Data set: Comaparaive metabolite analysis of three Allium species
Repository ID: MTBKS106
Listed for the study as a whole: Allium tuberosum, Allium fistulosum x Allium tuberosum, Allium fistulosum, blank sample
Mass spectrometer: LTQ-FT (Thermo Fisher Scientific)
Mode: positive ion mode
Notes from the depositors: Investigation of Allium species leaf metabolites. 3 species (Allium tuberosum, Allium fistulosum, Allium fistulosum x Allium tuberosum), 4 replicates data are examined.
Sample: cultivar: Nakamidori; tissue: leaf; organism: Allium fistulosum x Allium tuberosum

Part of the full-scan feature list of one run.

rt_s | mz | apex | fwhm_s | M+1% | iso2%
294 | 816.969 | 1.9e4 | 13 | - | -
297 | 235.182 | 2.9e4 | 6 | - | -
297 | 312.999 | 2.1e4 | 28 | - | -
299 | 267.951 | 5.8e4 | 37 | - | -
303 | 311.002 | 6.0e4 | 10 | - | -
306 | 378.037 | 5.7e4 | 10 | - | -
308 | 265.954 | 6.3e4 | 7 | - | -
314 | 309.991 | 1.9e4 | 18 | - | -
318 | 307.997 | 3.6e4 | 19 | - | -
321 | 311.002 | 6.2e4 | 22 | - | -
322 | 311.001 | 6.2e4 | 10 | - | -
322 | 1080.558 | 2.4e4 | 94 | - | -
322 | 359.749 | 1.6e4 | 18 | - | -
324 | 858.969 | 1.4e4 | 75 | - | -
325 | 265.954 | 5.9e4 | 16 | - | -
325 | 236.184 | 4.1e4 | 6 | - | -
327 | 308.005 | 4.2e4 | 6 | - | -
328 | 811.378 | 3.4e4 | 26 | - | -
328 | 235.183 | 3.0e4 | 6 | - | -
330 | 309.004 | 6.1e4 | 46 | - | -
330 | 380.033 | 3.3e4 | 10 | - | -
330 | 844.462 | 1.4e4 | 94 | - | -
337 | 267.951 | 5.7e4 | 29 | - | -
338 | 376.039 | 9.5e4 | 28 | 11 | -
338 | 265.954 | 6.6e4 | 12 | - | -
338 | 307.997 | 3.6e4 | 16 | - | -
338 | 380.033 | 3.2e4 | 16 | - | -
338 | 816.971 | 2.1e4 | 15 | - | -
338 | 553.932 | 2.1e4 | 18 | - | -
338 | 1080.226 | 1.8e4 | 31 | - | -
341 | 376.037 | 4.5e4 | 4 | 24 | -
343 | 309.006 | 5.8e4 | 10 | - | -
343 | 415.450 | 1.5e4 | 35 | - | -
344 | 860.966 | 1.6e4 | 93 | - | -
346 | 811.378 | 3.1e4 | 16 | - | -
346 | 1185.655 | 1.3e4 | 62 | - | -
347 | 984.317 | 1.5e4 | 106 | - | -
349 | 609.313 | 2.1e4 | 47 | - | -
350 | 265.955 | 4.7e4 | 13 | - | -
352 | 267.952 | 4.2e4 | 12 | - | -
356 | 816.972 | 1.8e4 | 16 | - | -
359 | 821.411 | 1.5e4 | 12 | - | -
361 | 814.973 | 1.6e4 | 18 | - | -
362 | 1081.226 | 1.4e4 | 32 | - | -
364 | 309.994 | 3.1e4 | 13 | - | -
365 | 311.002 | 6.4e4 | 18 | - | -
365 | 553.933 | 1.8e4 | 12 | - | -
367 | 540.949 | 3.9e4 | 7 | - | -
367 | 415.450 | 1.4e4 | 16 | - | -
368 | 378.027 | 1.6e4 | 15 | - | -
371 | 650.222 | 9.2e4 | 7 | - | -
373 | 505.177 | 7.8e4 | 7 | - | -
373 | 667.229 | 7.5e4 | 9 | - | -
373 | 204.087 | 6.6e4 | 10 | - | -
373 | 361.134 | 3.9e4 | 9 | - | -
373 | 685.240 | 2.5e4 | 7 | - | -
373 | 289.092 | 1.5e4 | 9 | - | -
375 | 441.100 | 4.1e4 | 12 | - | -
375 | 783.217 | 2.6e4 | 9 | - | -
375 | 702.266 | 2.4e4 | 14 | - | -
375 | 723.196 | 2.2e4 | 10 | - | -
377 | 388.094 | 1.0e5 | 12 | 32 | -
377 | 478.125 | 8.4e4 | 12 | - | -
377 | 279.047 | 2.1e4 | 10 | - | -
378 | 298.062 | 7.4e4 | 13 | - | -
378 | 414.045 | 7.2e4 | 14 | - | -
378 | 594.109 | 3.6e4 | 13 | - | -
378 | 413.105 | 3.4e4 | 7 | - | -
378 | 462.182 | 3.0e4 | 7 | - | -
380 | 235.180 | 9.0e4 | 12 | 16 | -
380 | 444.019 | 2.0e4 | 8 | - | -
380 | 609.257 | 1.7e4 | 12 | - | -
380 | 548.103 | 1.6e4 | 7 | - | -
382 | 249.206 | 6.6e4 | 13 | - | -
382 | 625.091 | 4.9e4 | 12 | - | -
382 | 445.027 | 3.7e4 | 12 | - | -
382 | 624.083 | 2.7e4 | 14 | - | -
382 | 379.088 | 1.5e4 | 12 | - | -
385 | 285.118 | 7.1e4 | 7 | - | -
385 | 412.053 | 5.1e4 | 7 | - | -
385 | 810.873 | 1.6e4 | 13 | - | -
388 | 157.097 | 9.3e4 | 7 | - | -
388 | 378.039 | 1.6e4 | 14 | - | -
390 | 620.238 | 7.3e4 | 7 | - | -
390 | 364.269 | 7.0e4 | 10 | - | -
390 | 494.153 | 3.4e4 | 12 | - | -
392 | 458.192 | 6.9e4 | 9 | - | -
392 | 1065.310 | 4.3e4 | 12 | - | -
394 | 490.176 | 8.7e4 | 9 | - | -
394 | 343.123 | 7.9e4 | 9 | - | -
394 | 847.292 | 6.7e4 | 9 | - | -
394 | 523.187 | 5.7e4 | 7 | - | -
394 | 487.166 | 4.7e4 | 7 | - | -
394 | 882.751 | 2.4e4 | 7 | - | -
395 | 503.208 | 9.0e4 | 7 | - | -
395 | 505.176 | 5.1e4 | 7 | - | -
395 | 1386.497 | 2.8e4 | 7 | - | -
395 | 204.087 | 2.2e4 | 9 | - | -
397 | 783.216 | 8.9e4 | 14 | 40 | -
397 | 723.195 | 8.7e4 | 12 | - | -
397 | 1080.267 | 5.6e4 | 9 | 55 | -
397 | 981.473 | 3.2e4 | 9 | 117 | -
399 | 255.097 | 7.9e4 | 9 | - | -
399 | 240.052 | 7.4e4 | 9 | - | -
399 | 441.101 | 4.0e4 | 14 | - | -
399 | 631.173 | 4.0e4 | 11 | - | -
399 | 576.098 | 2.6e4 | 17 | - | -
399 | 222.097 | 2.6e4 | 7 | - | -
399 | 490.214 | 2.0e4 | 7 | - | -
399 | 360.154 | 1.9e4 | 16 | - | -
401 | 249.206 | 6.5e4 | 23 | - | -
401 | 443.048 | 2.6e4 | 8 | - | -
401 | 294.264 | 2.5e4 | 10 | - | -
401 | 391.284 | 2.4e4 | 42 | - | -
401 | 266.233 | 2.3e4 | 10 | - | -
402 | 503.069 | 6.5e4 | 6 | - | -
402 | 810.398 | 3.2e4 | 18 | - | -
404 | 330.139 | 6.0e4 | 11 | - | -
404 | 377.041 | 3.2e4 | 39 | - | -
404 | 480.157 | 3.2e4 | 19 | - | -
404 | 390.111 | 2.3e4 | 33 | - | -
404 | 582.207 | 2.2e4 | 14 | - | -
404 | 406.138 | 2.2e4 | 21 | - | -
404 | 351.069 | 2.0e4 | 10 | - | -
404 | 295.102 | 1.8e4 | 11 | - | -
406 | 811.418 | 8.8e4 | 21 | - | -
406 | 522.203 | 4.0e4 | 8 | - | -
406 | 538.148 | 2.0e4 | 23 | - | -
406 | 207.159 | 1.3e4 | 19 | - | -
407 | 1101.696 | 5.4e4 | 25 | 82 | -
407 | 315.093 | 5.0e4 | 13 | - | -
407 | 265.972 | 3.3e4 | 13 | - | -
407 | 311.977 | 2.1e4 | 10 | - | -
407 | 810.433 | 2.0e4 | 21 | 81 | -
407 | 611.167 | 1.8e4 | 19 | - | -
409 | 380.032 | 1.0e5 | 28 | 22 | 12
409 | 463.130 | 9.6e4 | 40 | 29 | -
409 | 242.087 | 7.7e4 | 13 | - | -
409 | 263.016 | 4.4e4 | 13 | - | -
409 | 306.998 | 3.8e4 | 11 | 26 | -
409 | 195.088 | 3.5e4 | 18 | - | -
409 | 540.947 | 2.9e4 | 9 | - | -
409 | 225.060 | 2.2e4 | 11 | - | -
409 | 610.294 | 1.8e4 | 13 | - | -
411 | 389.112 | 6.7e4 | 28 | - | -
411 | 349.033 | 3.5e4 | 9 | - | -
411 | 294.264 | 2.4e4 | 11 | - | -
411 | 1118.722 | 2.1e4 | 21 | - | -
411 | 810.372 | 1.6e4 | 21 | 86 | -
411 | 324.207 | 1.5e4 | 16 | - | -
412 | 382.043 | 5.0e4 | 9 | - | -
412 | 379.038 | 4.7e4 | 25 | - | -
412 | 270.118 | 4.6e4 | 13 | - | -
412 | 376.042 | 2.6e4 | 22 | - | -
412 | 241.074 | 2.0e4 | 14 | - | -
414 | 537.149 | 4.9e4 | 27 | - | -
414 | 308.006 | 3.9e4 | 16 | - | -
414 | 540.612 | 3.6e4 | 14 | - | -
414 | 340.009 | 2.6e4 | 6 | - | -
414 | 407.015 | 1.7e4 | 11 | - | -
414 | 1103.703 | 1.6e4 | 13 | - | -
415 | 426.033 | 2.5e4 | 8 | - | -
417 | 554.176 | 2.0e4 | 16 | - | -
421 | 315.093 | 7.2e4 | 20 | - | -
430 | 321.961 | 4.8e4 | 13 | - | -
430 | 376.029 | 2.0e4 | 40 | - | -
432 | 380.031 | 6.8e4 | 9 | - | -
435 | 294.264 | 3.2e4 | 28 | - | -
435 | 268.104 | 2.8e4 | 11 | - | -
435 | 378.026 | 1.8e4 | 27 | - | -
436 | 537.149 | 4.6e4 | 341 | - | -
436 | 195.087 | 2.3e4 | 22 | - | -
436 | 380.024 | 1.4e4 | 23 | - | -
440 | 389.111 | 4.3e4 | 142 | - | -
441 | 463.130 | 7.9e4 | 160 | - | -
441 | 381.035 | 1.8e4 | 132 | - | -
441 | 610.208 | 1.5e4 | 14 | - | -
441 | 180.069 | 1.3e4 | 10 | - | -
443 | 434.169 | 1.6e4 | 14 | - | -
446 | 178.053 | 5.6e4 | 15 | - | -
446 | 224.011 | 3.0e4 | 32 | - | -
448 | 237.060 | 2.3e4 | 8 | - | -
448 | 406.137 | 2.0e4 | 11 | - | -
448 | 611.167 | 1.8e4 | 81 | - | -
449 | 205.064 | 5.8e4 | 18 | - | -
452 | 249.206 | 5.8e4 | 7 | - | -
452 | 390.111 | 2.0e4 | 15 | - | -
452 | 434.001 | 1.8e4 | 13 | - | -
454 | 382.080 | 4.2e4 | 12 | - | -
454 | 610.293 | 1.4e4 | 23 | - | -
455 | 341.006 | 4.4e4 | 18 | - | -
455 | 271.001 | 4.3e4 | 16 | - | -
455 | 377.041 | 3.1e4 | 132 | - | -
455 | 480.043 | 2.2e4 | 9 | - | -
457 | 222.061 | 4.2e4 | 20 | - | -
457 | 224.186 | 1.5e4 | 15 | - | -
458 | 363.998 | 1.9e4 | 10 | - | -
458 | 198.185 | 1.8e4 | 11 | - | -
459 | 811.916 | 4.0e4 | 38 | - | -
459 | 810.431 | 2.0e4 | 23 | - | -
